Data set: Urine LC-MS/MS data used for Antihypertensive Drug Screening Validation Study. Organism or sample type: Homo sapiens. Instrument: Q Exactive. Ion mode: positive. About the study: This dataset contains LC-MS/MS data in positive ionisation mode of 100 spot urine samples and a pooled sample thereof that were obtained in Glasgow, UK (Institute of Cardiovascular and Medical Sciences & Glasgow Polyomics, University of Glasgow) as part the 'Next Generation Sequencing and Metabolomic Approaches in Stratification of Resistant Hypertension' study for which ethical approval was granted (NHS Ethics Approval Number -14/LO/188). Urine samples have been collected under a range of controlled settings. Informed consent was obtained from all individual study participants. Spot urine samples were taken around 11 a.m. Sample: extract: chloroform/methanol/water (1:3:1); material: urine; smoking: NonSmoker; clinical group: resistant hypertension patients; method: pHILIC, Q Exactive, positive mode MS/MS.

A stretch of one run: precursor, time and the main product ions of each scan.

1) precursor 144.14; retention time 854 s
55.0543 [2]  58.0651 [4]
70.0649 [2]  72.0805 [100]
73.0839 [8]  84.0802 [3]
87.0996 [2]  98.0960 [3]
100.1115 [17]  101.1157 [9]
144.1390 [8]

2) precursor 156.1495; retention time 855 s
56.0498 [5]  58.0655 [5]
68.0497 [2]  70.0650 [23]
82.0646 [3]  83.0600 [4]
93.0453 [2]  95.0601 [5]
96.0809 [16]  96.9316 [2]
110.0716 [28]  113.1069 [100]
139.1233 [3]

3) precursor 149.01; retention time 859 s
59.0494 [40]  62.9295 [44]
73.0645 [56]  125.9976 [100]

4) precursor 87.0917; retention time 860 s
53.0390 [12]  58.0656 [6]
70.0655 [100]  87.0919 [17]

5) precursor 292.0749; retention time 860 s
65.0388 [71]  67.0420 [31]
80.0491 [3]  92.0497 [9]
93.0335 [16]  93.0445 [3]
94.0528 [32]  95.0601 [22]
96.0443 [4]  108.0441 [34]
121.1190 [2]  128.0589 [2]
134.0597 [40]  136.0754 [2]
141.9517 [2]  167.0599 [4]
175.2066 [2]  183.0797 [4]
184.0876 [16]  185.0718 [3]
198.0220 [62]  226.0976 [32]
281.3066 [2]  292.0732 [100]

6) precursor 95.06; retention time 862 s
53.9977 [100]  54.0342 [53]
56.9031 [5]  95.0600 [70]

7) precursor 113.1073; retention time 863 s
53.0389 [6]  56.0498 [3]
58.0652 [10]  70.0650 [100]
72.0804 [3]  79.0538 [3]
81.0571 [3]  95.0601 [2]
96.0809 [66]  113.1069 [36]

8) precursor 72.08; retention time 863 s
55.0547 [21]  56.0498 [1]
57.0578 [11]  72.0810 [100]

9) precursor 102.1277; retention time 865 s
58.0656 [13]  61.0398 [4]
72.0811 [5]  74.0965 [20]
102.1281 [100]

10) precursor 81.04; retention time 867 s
53.9977 [21]  54.0343 [100]

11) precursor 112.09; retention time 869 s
57.0451 [2]  68.0497 [2]
69.0699 [3]  70.0655 [4]
71.0685 [2]  95.0601 [100]
97.0765 [29]  112.0882 [5]

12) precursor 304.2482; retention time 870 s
53.0024 [6]  55.0544 [10]
69.0700 [79]  83.0854 [4]
111.1164 [100]  199.1681 [12]
